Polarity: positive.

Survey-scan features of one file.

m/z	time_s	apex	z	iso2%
523.501	1045	1.5e1	-	-
102.093	1045	1.5e1	-	-
304.976	1045	1.2e1	-	-
538.535	1045	3.3e1	-	-
129.994	1045	2.2e1	-	-
701.689	1045	1.4e1	-	-
751.553	1045	8.1e0	-	-
259.161	1046	1.4e1	-	-
623.632	1046	3.5e1	-	-
406.334	1046	1.4e1	-	-
724.687	1046	1.1e1	-	-
186.153	1046	5.1e0	-	-
552.556	1047	3.7e1	-	-
718.694	1047	2.4e1	-	-
699.655	1047	8.1e0	-	-
629.586	1047	2.6e1	-	-
533.505	1047	1.4e1	-	-
764.519	1047	7.6e0	-	-
465.409	1047	6.1e0	-	-
645.597	1048	2.7e1	-	-
589.553	1048	2.6e1	-	-
637.644	1048	2.3e1	-	-
570.478	1048	2.2e1	-	-
521.482	1048	2.1e1	-	-
584.495	1048	1.5e1	-	-
553.556	1048	2.8e1	-	-
600.546	1048	1.8e1	-	-
506.468	1048	1.7e1	-	-
483.478	1048	8.7e0	-	-
479.440	1048	6.3e0	-	-
607.593	1049	3.6e1	-	-
627.556	1049	2.1e1	-	-
526.532	1049	3.4e1	-	-
614.561	1049	2.7e1	-	-
669.612	1049	1.8e1	-	-
149.935	1049	1.6e1	-	-
391.289	1049	1.5e1	-	-
111.021	1049	1.4e1	-	-
393.306	1049	1.1e1	-	-
624.644	1050	3.7e1	-	-
617.573	1050	2.9e1	-	-
587.519	1050	2.4e1	-	-
443.339	1050	2.3e1	-	-
547.493	1050	2.3e1	-	-
534.507	1050	2.2e1	-	-
537.517	1050	2.1e1	-	-
557.457	1050	1.1e1	-	-
171.144	1050	1.0e1	-	-
469.927	1050	9.1e0	-	-
273.172	1050	3.6e1	-	-
690.672	1050	3.5e1	-	-
546.492	1050	1.9e1	-	-
553.546	1050	1.9e1	-	-
124.085	1050	1.2e1	-	-
478.441	1050	1.0e1	-	-
652.663	1051	3.4e1	-	-
508.479	1051	1.9e1	-	-
527.544	1051	7.5e0	-	-
648.650	1051	3.5e1	-	-
536.526	1051	2.6e1	-	-
588.532	1051	2.2e1	-	-
528.558	1051	1.4e1	-	-
441.303	1051	1.3e1	-	-
644.605	1052	2.8e1	-	-
586.534	1052	2.5e1	-	-
730.723	1052	1.4e1	-	-
538.539	1052	3.2e1	-	-
680.665	1052	3.2e1	-	-
554.584	1052	3.0e1	-	-
149.941	1052	1.3e1	-	-
563.533	1053	2.9e1	-	-
579.569	1053	2.8e1	-	-
112.090	1053	2.2e1	-	-
215.128	1053	2.1e1	-	-
541.552	1053	1.4e1	-	-
689.694	1053	1.1e1	-	-
149.024	1053	8.6e0	-	-
575.521	1053	3.3e1	-	-
595.598	1053	3.3e1	-	-
638.650	1053	2.9e1	-	-
603.563	1053	2.6e1	-	-
585.499	1053	1.6e1	-	-
685.619	1053	1.3e1	-	-
257.148	1053	8.6e0	-	-
577.549	1054	3.2e1	-	-
596.611	1054	3.8e1	-	-
676.656	1054	3.0e1	-	-
628.577	1054	2.1e1	-	-
112.086	1054	1.6e1	-	-
494.474	1054	1.4e1	-	-
545.469	1055	1.6e1	-	-
512.523	1055	1.4e1	-	-
136.025	1055	9.1e0	-	-
588.547	1055	3.4e1	-	-
645.612	1055	2.5e1	-	-
633.604	1056	3.3e1	-	-
326.885	1056	2.4e1	-	-
593.596	1056	2.3e1	-	-
503.430	1056	6.1e0	-	-
630.591	1056	3.8e1	-	-
674.641	1056	3.4e1	-	-
413.277	1056	2.4e1	-	-
553.549	1056	2.2e1	-	-
758.701	1056	1.4e1	-	-
516.467	1056	8.0e0	-	-
676.675	1057	3.7e1	-	-
702.673	1057	2.7e1	-	-
628.566	1057	2.1e1	-	-
539.533	1057	2.0e1	-	-
547.503	1057	1.9e1	-	-
536.511	1057	3.0e1	-	-
627.564	1057	2.5e1	-	-
145.988	1058	3.2e1	-	-
670.612	1058	2.3e1	-	-
668.617	1058	2.2e1	-	-
530.843	1058	2.2e1	-	-
712.685	1058	1.7e1	-	-
702.859	1058	3.6e1	-	-
634.884	1058	3.0e1	-	-
548.520	1058	3.0e1	-	-
615.559	1058	2.8e1	-	-
741.868	1058	1.5e1	-	-
487.371	1058	1.4e1	-	-
737.779	1058	9.1e0	-	-
538.524	1059	3.1e1	-	-
535.498	1059	1.8e1	-	-
906.841	1059	1.7e1	-	-
811.663	1059	1.2e1	-	-
602.561	1059	3.2e1	-	-
694.651	1059	3.1e1	-	-
677.658	1059	2.3e1	-	-
520.490	1059	2.0e1	-	-
102.092	1059	1.4e1	-	-
647.610	1060	3.3e1	-	-
561.505	1060	2.6e1	-	-
1013.822	1060	8.1e0	-	-
129.990	1060	3.2e1	-	-
587.532	1060	3.2e1	-	-
498.899	1060	3.1e1	-	-
663.656	1060	2.8e1	-	-
522.497	1060	2.4e1	-	-
540.545	1061	3.8e1	-	-
610.616	1061	3.3e1	-	-
401.945	1061	2.7e1	-	-
546.493	1061	2.1e1	-	-
581.578	1061	3.2e1	-	-
304.985	1061	1.4e1	-	-
713.672	1061	1.3e1	-	-
124.087	1061	1.2e1	-	-
170.095	1061	1.1e1	-	-
638.649	1062	3.7e1	-	-
588.536	1062	3.5e1	-	-
657.593	1062	2.6e1	-	-
629.565	1062	2.3e1	-	-
560.513	1062	2.0e1	-	-
685.641	1062	1.5e1	-	-
197.978	1062	1.5e1	-	-
806.733	1062	1.1e1	-	-
747.639	1062	1.1e1	-	-
576.555	1062	3.7e1	-	-
589.542	1062	3.1e1	-	-
575.530	1062	3.0e1	-	-
659.628	1062	2.7e1	-	-
496.491	1062	2.0e1	-	-
583.604	1062	1.9e1	-	-
666.818	1062	1.6e1	-	-
718.720	1063	1.8e1	-	-
591.557	1063	3.8e1	-	-
666.671	1063	3.2e1	-	-
717.629	1063	1.4e1	-	-
756.718	1063	1.2e1	-	-
664.665	1064	2.9e1	-	-
512.519	1064	2.2e1	-	-
654.594	1064	1.5e1	-	-
511.518	1064	1.3e1	-	-
479.435	1064	1.2e1	-	-
242.930	1064	1.0e1	-	-
935.695	1064	8.1e0	-	-
562.536	1064	3.7e1	-	-
586.539	1064	2.3e1	-	-
609.477	1064	1.9e1	-	-
673.892	1064	1.3e1	-	-
602.571	1065	3.8e1	-	-
526.526	1065	2.7e1	-	-
574.534	1065	2.6e1	-	-
259.153	1065	1.4e1	-	-
753.654	1065	5.1e0	-	-
624.619	1065	3.6e1	-	-
601.538	1065	3.4e1	-	-
537.519	1065	2.1e1	-	-
546.500	1065	2.0e1	-	-
487.375	1065	1.7e1	-	-
326.886	1065	1.7e1	-	-
598.612	1065	1.7e1	-	-
484.488	1065	1.3e1	-	-
631.587	1066	3.5e1	-	-
549.519	1066	3.0e1	-	-
534.497	1066	2.7e1	-	-
551.542	1066	2.6e1	-	-
215.133	1066	2.0e1	-	-
